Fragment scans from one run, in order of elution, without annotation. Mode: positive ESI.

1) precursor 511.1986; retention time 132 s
104.1072:0.02
184.0716:0.06
185.0742:0.02
333.2534:0.01
377.2663:0.01
443.3323:0.20
455.1350:0.31
459.3065:0.11
473.1462:0.01
493.3508:0.03
511.1975:1.00

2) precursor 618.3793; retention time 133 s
88.1129:0.11
553.2568:0.06
558.3530:0.04
569.2278:1.00
618.3737:0.38

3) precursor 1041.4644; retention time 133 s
510.3524:0.04
546.3493:0.04
547.3290:0.19
553.2526:0.33
569.2294:0.06
618.3788:0.07
760.4732:0.04
760.5751:1.00
1041.4603:0.12

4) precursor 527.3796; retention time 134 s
184.0723:0.35
185.0765:0.20
186.0769:0.26
187.0809:0.06
313.2047:0.06
327.2041:0.02
331.2155:0.12
399.3089:0.29
415.2812:0.16
454.1262:0.02
457.1475:0.02
509.3687:0.06
510.1916:0.03
527.3789:1.00

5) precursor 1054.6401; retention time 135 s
184.0727:0.10
524.3710:1.00
1047.7349:0.92
1054.6383:0.13

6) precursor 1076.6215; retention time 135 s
487.2767:0.07
546.3522:1.00
1069.7156:0.48
1076.6198:0.30

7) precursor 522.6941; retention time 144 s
104.1062:0.04
124.9989:0.04
184.0719:0.34
447.2890:0.09
504.3510:0.05
506.3575:1.00

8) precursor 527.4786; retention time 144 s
104.1074:0.16
105.1106:0.07
124.9992:0.07
184.0726:1.00
185.0761:0.50
186.0770:0.51
187.0808:0.08
342.3091:0.04
343.3110:0.05
507.3628:0.04
508.3653:0.22
509.3683:0.46
525.6977:0.04

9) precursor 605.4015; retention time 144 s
133.0841:0.04
177.1109:0.05
327.2010:0.50
523.4224:0.09
527.3765:0.07
540.4449:1.00
605.4019:0.73

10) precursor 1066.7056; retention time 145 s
506.3582:0.09
524.3690:0.52
538.3849:0.03
627.4669:0.04
1047.7323:1.00
1066.7095:0.39

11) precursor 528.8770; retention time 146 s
86.0952:0.06
104.1086:0.21
105.1137:0.09
127.0036:0.12
184.0731:0.82
185.0765:0.51
186.0769:1.00
187.0805:0.38
341.3263:0.11
343.3122:0.12
470.2981:0.24
508.3732:0.09
510.3694:0.59
511.3597:0.15

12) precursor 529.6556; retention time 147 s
104.1057:0.10
184.0714:0.26
185.0754:0.31
186.0775:0.49
187.0788:0.26
188.0811:0.14
341.3058:0.22
343.3083:0.07
426.2824:0.17
427.2746:0.10
470.3047:0.41
471.3052:1.00
511.3800:0.25
527.6979:0.12

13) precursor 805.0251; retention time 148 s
104.1072:0.04
184.0728:0.01
503.2524:0.01
506.3623:0.04
513.8079:0.01
524.3716:0.02
538.3848:0.01
543.3455:0.08
543.8440:0.01
561.3764:0.15
562.3253:0.02
583.2183:0.01
802.4385:0.01
805.0283:1.00

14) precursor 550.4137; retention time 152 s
86.0972:0.03
104.1077:0.21
124.9993:0.05
184.0730:1.00
258.1086:0.04
367.3198:0.05
487.2789:0.07
532.3757:0.55
546.3510:0.04
548.6274:0.06

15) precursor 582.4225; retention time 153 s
184.0729:0.33
506.3590:0.06
524.3695:1.00
532.3740:0.08
550.3843:0.27
582.4207:0.09

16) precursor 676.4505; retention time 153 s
184.0723:0.53
506.2887:0.06
524.3622:0.04
616.1769:0.42
622.3386:0.35
622.4067:1.00
676.4533:0.81

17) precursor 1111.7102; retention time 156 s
337.0216:0.15
393.0848:0.18
469.1158:0.13
525.1771:0.50
546.3516:0.22
581.2400:1.00
637.3027:0.36
1111.6980:0.07

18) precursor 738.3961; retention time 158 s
102.0913:0.05
102.1278:0.40
525.1786:0.06
581.2408:0.30
637.3033:0.68
695.3569:1.00
736.2790:0.03

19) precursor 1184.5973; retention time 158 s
397.2001:0.04
531.2740:1.00
546.3533:0.03
547.3538:0.04
548.2997:0.11
637.3046:0.06
738.4213:0.04
1184.6000:0.43

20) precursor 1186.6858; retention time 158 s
397.1997:0.03
531.2730:0.52
532.2762:0.36
533.2800:0.21
548.3007:0.04
549.3022:0.05
550.3862:1.00
637.3007:0.03
1184.5996:0.13
1186.6765:0.15

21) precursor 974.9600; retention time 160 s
581.2403:0.12
637.3046:1.00
638.3080:0.20
639.3100:0.10
640.3132:0.05
654.3307:0.18
655.3336:0.05
659.2861:0.62
660.2906:0.06
724.4070:0.24
974.9610:0.23

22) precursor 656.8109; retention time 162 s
525.1783:0.03
526.1814:0.04
527.1841:0.08
581.2407:0.13
582.2438:0.09
583.2473:0.38
584.2502:0.07
637.3032:0.36
638.3069:0.05
639.3102:1.00
640.3124:0.23
654.3301:0.04

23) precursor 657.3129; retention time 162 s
527.1843:0.04
528.1873:0.05
581.2408:0.08
582.2444:0.05
583.2458:0.14
584.2498:0.28
637.3026:0.19
638.3047:0.15
639.3081:0.12
640.3124:1.00

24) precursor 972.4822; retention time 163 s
581.2415:0.10
637.3044:1.00
638.3076:0.09
654.3302:0.26
675.2590:0.03
972.4795:0.08

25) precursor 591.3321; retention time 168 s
59.0619:0.20
60.0643:0.03
119.0845:0.05
120.0878:0.02
135.0793:0.02
177.1259:0.03
263.1275:0.02
264.1295:0.01
369.2965:0.29
398.2057:0.03
531.2725:0.03
532.2770:0.25
533.3455:0.01
591.3329:1.00

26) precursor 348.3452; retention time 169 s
55.0589:0.10
57.0715:0.08
89.0586:0.10
95.0836:0.05
113.0569:0.15
133.1004:0.04
136.0631:0.08
154.1227:0.09
221.2238:0.10
239.2359:0.50
313.2732:1.00
331.2388:0.19
331.2838:0.19
348.3495:0.48

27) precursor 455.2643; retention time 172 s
149.0228:0.41
167.0334:0.12
279.1568:0.10
301.1396:0.10
321.2093:0.16
339.2194:0.62
379.2808:0.09
391.2822:0.56
395.2451:0.22
413.2661:1.00
414.2697:0.40
419.2622:0.09
436.3413:0.64
455.2671:0.49

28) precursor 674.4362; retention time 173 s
184.0726:0.27
185.0756:0.02
522.3793:0.07
540.2574:0.04
540.3922:0.59
540.4371:0.03
614.1823:0.04
616.1772:0.02
674.4385:1.00

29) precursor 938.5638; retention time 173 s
119.0849:0.04
391.2826:0.06
397.2013:0.05
531.2732:0.73
548.2997:0.04
553.2549:1.00
909.5477:0.14
938.5779:0.08

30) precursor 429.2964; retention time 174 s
149.0220:0.10
191.0693:0.03
279.1600:0.07
321.2131:0.01
339.2210:0.02
339.2340:0.01
353.2376:0.01
383.3299:0.01
391.2707:0.03
391.2859:0.12
395.2539:0.20
395.2832:0.02
395.2906:0.01
429.2979:1.00

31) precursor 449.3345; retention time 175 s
59.0619:1.00
429.2375:0.21
429.2974:0.38
429.3276:0.05
429.3780:0.05
449.3371:0.55

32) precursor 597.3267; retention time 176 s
59.0621:0.17
184.0746:0.05
455.1341:0.06
466.3285:0.05
510.3905:1.00
539.3894:0.07

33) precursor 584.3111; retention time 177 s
159.0800:0.21
175.0140:0.04
184.0726:0.13
185.0766:0.04
231.0768:0.05
483.1920:0.10
521.3777:0.10
539.2543:0.74
539.3878:1.00
584.3122:0.62

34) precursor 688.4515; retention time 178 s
133.0861:0.01
177.1129:0.01
184.0732:0.20
236.9349:0.01
463.2774:0.01
503.3030:0.02
539.2508:0.02
584.3207:0.02
626.3594:0.20
671.3664:0.01
686.2570:0.01
688.4550:1.00

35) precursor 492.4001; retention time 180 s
102.1278:1.00
149.0226:0.09
251.0446:0.15
307.1078:0.22
320.3313:0.07
325.2163:0.06
363.1712:0.51
419.2349:0.39
425.3050:0.11
451.3682:0.06
468.3442:0.18
468.3856:0.05
475.2953:0.61
492.4018:0.43

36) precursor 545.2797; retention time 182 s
119.0858:0.08
133.0643:0.05
183.0412:0.05
229.0021:0.12
263.1273:0.10
307.1182:0.04
397.1992:0.09
411.1779:0.06
435.1696:0.32
531.2740:1.00
545.2801:0.13

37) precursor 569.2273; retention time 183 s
223.0626:0.04
285.0065:0.03
299.0639:0.04
355.0700:0.09
371.1027:0.13
419.1838:0.03
420.1886:0.07
531.2715:0.07
553.2545:0.55
553.4058:0.04
554.2604:1.00
554.4061:0.04
569.2316:0.90

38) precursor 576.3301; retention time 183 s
119.0858:0.37
133.0644:0.07
263.1279:0.10
307.1190:0.04
397.1998:0.11
411.1827:0.06
531.2753:1.00
553.2557:0.04
554.2594:0.07
569.2305:0.12
576.3332:0.36

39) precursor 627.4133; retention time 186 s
165.0901:0.36
219.1731:0.43
431.3877:1.00
432.3901:0.08
433.3965:0.06
434.3991:0.06
607.4232:0.11
624.4448:0.41
627.4097:0.24

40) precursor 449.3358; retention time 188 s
59.0617:0.25
301.1407:0.05
367.2799:0.16
389.2641:0.03
413.2660:1.00
449.3366:0.16

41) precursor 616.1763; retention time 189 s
184.0722:0.18
413.2627:0.04
504.3427:0.05
522.3558:0.94
557.1620:0.13
616.1773:1.00

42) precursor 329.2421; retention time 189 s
253.2464:0.02
327.0782:0.11
327.1954:0.06
327.2570:0.04
327.2884:0.64
329.2413:1.00

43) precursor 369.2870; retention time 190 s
253.2510:0.15
271.2614:0.05
327.2877:0.75
345.2974:0.31
351.3048:0.04
362.3225:0.03
369.2861:1.00

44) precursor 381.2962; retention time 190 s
253.2510:0.04
327.2878:0.30
345.2985:0.14
369.2854:1.00
381.2934:0.28

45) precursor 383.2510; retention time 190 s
323.2235:0.13
327.2881:0.16
340.1762:0.02
341.2357:0.70
345.2982:0.07
355.2545:0.03
359.2471:0.51
369.2874:0.28
373.2563:0.03
381.2970:0.21
383.2553:1.00

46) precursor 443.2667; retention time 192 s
323.2276:0.18
327.2191:0.34
341.2371:1.00
345.2302:0.40
359.2458:0.58
364.2553:0.04
383.2488:0.25
383.2815:0.10
401.2571:0.30
401.2949:0.06
429.2386:0.53
429.2939:0.05
429.3175:0.13
443.2665:0.71

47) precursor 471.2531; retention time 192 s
327.2193:0.21
341.2368:0.59
345.2300:0.23
359.2474:0.36
383.2482:0.09
383.2835:0.07
401.2547:0.12
401.2912:0.06
413.2573:0.05
413.2756:0.05
429.2390:0.16
443.2696:0.19
443.3330:0.10
471.2568:1.00

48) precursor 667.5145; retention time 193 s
219.1728:0.05
327.2200:0.04
341.2344:0.07
345.2321:0.03
359.2467:0.04
384.1882:0.04
534.3871:0.05
552.4025:0.33
602.3561:1.00
607.4966:0.12
667.5184:0.53

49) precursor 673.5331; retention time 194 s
327.2206:0.06
329.2423:1.00
341.2354:0.12
345.2314:0.07
359.2460:0.08
367.2820:0.20
389.2639:0.04
552.4000:0.13
602.3554:0.46
607.4979:0.09
667.5166:0.51
673.5345:0.54

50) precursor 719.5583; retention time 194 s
184.0725:0.02
329.2427:0.33
367.2825:0.05
389.2642:0.02
413.2640:0.04
552.4071:0.02
602.3559:0.07
659.2849:0.01
667.5175:0.07
673.5378:0.12
677.3065:0.01
719.5615:1.00

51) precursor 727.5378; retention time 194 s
327.2191:0.07
329.2398:0.05
341.2373:0.05
345.2309:0.05
383.2498:0.08
443.2699:0.22
607.4978:0.09
667.5186:1.00
673.5371:0.03
719.3456:0.03
719.5585:0.80
727.5432:0.09

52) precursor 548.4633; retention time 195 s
119.0851:0.36
133.0636:0.10
184.0730:0.05
251.1999:0.21
263.1281:0.12
279.2310:0.50
397.2016:0.12
411.1809:0.05
489.2849:0.15
495.4179:0.04
513.4275:0.07
531.2747:1.00
531.4393:0.55
548.4661:0.55

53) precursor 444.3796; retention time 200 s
59.0612:0.97
149.0219:1.00
149.0445:0.05
167.0328:0.14
236.1596:0.09
250.1767:0.21
266.1739:0.08
279.1586:0.09
362.3020:0.08
391.2830:0.82
399.2510:0.08
408.3120:0.12
427.3022:0.04
444.3783:0.73

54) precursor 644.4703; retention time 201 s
133.0836:0.03
177.0896:0.22
177.1093:0.03
219.1719:0.54
459.2531:0.04
459.2749:0.07
515.3126:0.17
552.4047:0.03
574.3801:0.21
580.3793:0.05
597.3185:0.03
597.3990:0.30
597.4388:0.07
644.4755:1.00

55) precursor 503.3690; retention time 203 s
140.0704:0.02
164.0661:0.02
176.0692:0.01
385.2640:0.01
391.2727:0.03
414.3770:0.04
424.3638:0.02
436.3461:0.03
442.3651:0.06
450.3938:0.02
460.3773:0.11
478.3894:0.38
485.3550:0.03
503.3696:1.00

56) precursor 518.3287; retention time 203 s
459.2506:0.07
460.3786:0.07
478.3708:0.06
478.3913:0.17
485.3627:0.11
503.3699:1.00

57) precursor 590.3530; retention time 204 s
184.0728:0.10
185.0743:0.05
186.0754:0.03
531.2843:0.07
534.3892:0.09
536.3972:0.08
552.4017:0.47
554.2803:0.04
554.4068:1.00
590.3571:0.52

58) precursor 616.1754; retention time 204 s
531.2883:0.19
534.3905:0.09
536.3929:0.11
552.3987:0.31
554.4091:1.00
590.3555:0.92
590.4254:0.06
616.1747:0.62

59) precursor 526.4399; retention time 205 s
177.0905:0.31
181.1240:0.09
184.0716:0.16
185.0737:0.09
403.3535:0.39
417.3694:0.14
427.3578:0.19
431.3007:0.15
433.3353:0.09
445.3687:0.67
463.3419:0.11
463.3789:1.00
508.3611:0.12
526.4412:0.88

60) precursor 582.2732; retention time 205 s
223.0525:0.04
271.2068:0.04
279.1139:0.04
399.3600:0.04
403.3559:0.03
427.3566:0.04
445.3676:0.08
463.3836:0.18
491.3404:0.06
509.1835:0.26
526.3732:0.40
526.4475:0.16
565.2482:1.00
582.2702:0.13

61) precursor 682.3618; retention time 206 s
353.1869:0.02
525.2162:0.01
581.2767:0.04
637.3388:0.28
659.2938:0.28
665.3383:0.01
677.2979:0.02
682.3636:1.00

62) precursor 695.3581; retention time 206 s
59.0623:0.09
581.2762:0.02
637.3383:0.14
682.3609:0.44
695.3611:1.00

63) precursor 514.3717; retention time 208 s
153.0900:0.04
317.3210:0.08
335.3303:0.12
353.3388:0.05
363.3254:0.03
375.3257:0.12
413.2564:0.03
419.3505:0.17
425.3235:1.00
461.3624:0.03
463.3431:0.04
479.3732:0.11
514.3734:0.41

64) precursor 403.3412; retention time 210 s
184.0682:0.07
229.1432:0.12
254.9457:0.07
267.2663:0.09
316.9398:0.09
317.2843:0.06
334.3014:0.05
341.0916:0.38
341.1923:0.05
341.2606:0.09
341.2910:0.10
341.3391:0.05
385.3285:1.00
403.3371:0.11

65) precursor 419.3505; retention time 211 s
57.0717:0.01
125.0586:0.12
125.0697:0.02
149.0222:0.03
153.0533:0.22
184.0722:0.03
275.1602:0.02
377.2379:0.01
385.3314:0.14
401.3508:0.03
403.2659:0.03
403.3438:0.05
403.3671:0.02
419.3498:1.00

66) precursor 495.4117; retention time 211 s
59.0617:0.13
153.0518:0.07
189.0126:0.04
301.1393:0.06
413.2650:1.00
419.2388:0.04
419.2765:0.06
419.3527:0.43
495.4122:0.21

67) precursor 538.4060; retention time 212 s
104.1062:0.08
153.0534:0.11
184.0733:0.44
209.1175:0.16
283.1692:0.07
301.1406:0.09
413.2635:1.00
433.3306:0.07
495.2835:0.07
495.3278:0.20
495.4074:0.34
510.2811:0.06
520.3553:0.12
521.4075:0.14

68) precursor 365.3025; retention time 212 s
169.0619:0.06
192.9860:0.02
268.1492:0.02
310.3029:0.10
310.3172:0.16
327.0745:0.51
327.2730:0.11
365.3034:1.00

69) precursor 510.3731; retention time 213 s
153.0554:0.42
209.1166:1.00
217.1194:0.24
307.1061:0.39
363.1715:0.36
391.2827:0.49
419.2325:0.25
433.3282:0.51
459.3464:0.59
475.2900:0.47
475.3403:0.25
478.3881:0.78
492.3462:0.54
492.4001:0.31

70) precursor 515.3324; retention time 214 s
153.0532:0.04
209.1149:0.10
433.3298:0.09
453.3333:0.20
459.3464:0.04
471.3440:0.45
478.3835:0.08
478.3994:0.05
480.2723:0.10
480.3740:0.07
498.2860:0.07
510.3564:0.19
510.4016:0.06
515.3322:1.00

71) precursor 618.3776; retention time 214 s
88.1126:0.23
228.2662:0.05
453.3316:0.14
471.3424:0.54
480.2766:0.12
480.3754:0.06
498.2888:0.12
515.2354:0.03
515.3320:1.00
515.4074:0.04
531.2675:0.05
618.3732:0.75

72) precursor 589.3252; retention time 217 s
59.0619:0.25
313.2375:0.04
314.2374:0.04
383.3291:0.02
397.1990:0.08
411.1867:0.03
531.2726:0.50
559.4667:0.04
572.3369:0.04
576.3311:0.34
576.3725:0.02
576.3939:0.05
576.4904:0.03
589.3251:1.00

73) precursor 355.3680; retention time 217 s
59.0609:0.03
149.0589:0.03
175.1327:0.09
219.0562:0.20
279.0910:0.16
310.3132:0.11
332.1807:0.05
332.2893:1.00
355.3654:0.13

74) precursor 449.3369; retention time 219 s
59.0619:1.00
413.2650:0.29
429.2377:0.22
429.3095:0.03
449.3358:0.52

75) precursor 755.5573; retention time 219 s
126.0212:0.08
337.2516:0.07
355.2607:0.06
365.1371:0.04
397.2887:0.03
413.2654:0.05
449.3367:0.18
450.2687:0.03
462.2659:0.27
480.2767:1.00
498.2877:0.51
738.5333:0.33
755.5597:0.33

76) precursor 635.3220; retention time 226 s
163.1114:0.05
219.1736:0.07
223.0518:0.02
241.1902:0.02
256.2607:0.04
271.2064:0.03
279.1132:0.02
312.3254:0.17
361.0940:0.04
411.0720:0.02
467.1362:0.08
523.1993:0.19
579.2647:0.25
635.3248:1.00

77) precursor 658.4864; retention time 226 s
133.0645:0.03
133.0855:0.01
177.0898:0.28
219.1738:0.01
459.2574:0.05
467.1404:0.03
523.1999:0.04
579.2615:0.04
598.4207:0.02
617.1799:0.01
635.3264:0.17
635.4122:0.01
658.4867:1.00

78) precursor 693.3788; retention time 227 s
59.0618:0.07
177.0895:0.08
459.2585:0.02
606.4205:0.02
633.1566:0.02
635.3217:0.03
658.3120:0.22
658.3751:0.03
658.4871:0.58
693.3777:1.00

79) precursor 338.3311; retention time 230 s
59.0562:0.19
82.0747:0.20
98.1090:0.06
117.0945:0.05
128.1052:0.02
134.0889:0.07
136.0860:0.05
147.1148:0.05
303.3039:0.26
321.3019:0.15
321.3088:0.08
338.3308:1.00

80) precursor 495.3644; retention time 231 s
155.0697:0.06
323.3477:0.12
338.2145:0.08
338.3394:0.17
341.3615:0.06
379.3529:0.12
393.2801:0.11
413.2654:1.00
421.3664:0.09
449.3616:0.07
452.3283:0.06
460.3473:0.16
467.3633:0.07
495.3608:0.85

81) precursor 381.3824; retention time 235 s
319.2997:0.05
336.3251:0.10
341.0921:0.07
358.3068:1.00
381.3834:0.95

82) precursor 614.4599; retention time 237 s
133.0655:0.03
177.0898:0.39
184.0717:0.05
414.2703:0.05
415.2266:0.08
435.3196:0.03
453.3345:0.04
461.3600:0.04
478.3571:0.08
496.3399:0.27
496.3714:0.29
496.4194:0.04
555.3434:0.03
614.4626:1.00

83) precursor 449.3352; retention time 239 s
59.0618:1.00
149.0221:0.37
167.0312:0.05
261.1461:0.03
279.1606:0.08
279.1847:0.04
301.1423:0.06
391.2830:0.51
413.2644:0.61
436.3398:0.46
449.3363:0.47

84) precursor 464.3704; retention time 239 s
74.0972:0.11
189.1647:0.09
315.3018:0.29
333.3135:0.56
335.3316:0.09
351.3242:0.69
361.3105:0.26
379.3258:0.13
395.3513:0.16
421.3273:0.13
439.3392:1.00
456.3654:0.31
456.3914:0.10
464.3641:0.08

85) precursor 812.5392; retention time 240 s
184.0724:0.18
223.0608:0.04
279.2298:0.10
355.0640:0.13
371.1004:0.16
445.1259:0.04
484.3982:0.09
541.4653:0.04
559.4698:0.32
576.4879:0.14
593.1543:0.05
628.1858:0.08
794.5276:0.05
812.5416:1.00

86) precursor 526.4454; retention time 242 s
88.1121:0.96
497.3437:0.07
497.3926:0.17
526.4429:1.00

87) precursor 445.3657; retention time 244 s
165.0891:0.05
174.1469:0.07
297.2782:0.27
392.2875:0.06
409.3280:0.06
430.2455:0.11
430.3866:1.00
445.3657:0.09

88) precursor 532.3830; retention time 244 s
165.0902:0.19
325.3068:0.22
370.3290:0.32
403.3535:0.53
417.3323:0.13
430.3879:0.32
444.3793:0.72
444.3995:0.23
445.3128:0.14
445.3651:0.41
461.3210:0.67
462.3297:0.26
462.3935:0.78
532.3799:1.00

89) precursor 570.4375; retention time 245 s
133.0637:0.08
177.0898:0.91
369.3494:0.09
371.2077:0.11
441.3169:0.03
560.3605:0.04
560.4155:0.22
560.4683:0.05
570.4339:1.00

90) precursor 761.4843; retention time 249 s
179.1051:0.05
184.0714:0.05
219.1735:0.90
606.4459:0.10
744.4553:0.10
761.4839:1.00

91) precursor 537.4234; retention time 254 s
59.0613:0.57
147.1165:0.03
371.3110:0.08
375.2922:0.09
399.3242:0.08
399.3470:0.03
413.2797:0.04
416.2746:0.32
416.3325:0.05
416.3729:0.32
417.2715:0.07
433.2617:0.05
435.2922:0.09
537.4186:1.00

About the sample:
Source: Mus musculus
Time: 10 months
Treatment: maternal control diet plus BPA
Material: plasma
Project: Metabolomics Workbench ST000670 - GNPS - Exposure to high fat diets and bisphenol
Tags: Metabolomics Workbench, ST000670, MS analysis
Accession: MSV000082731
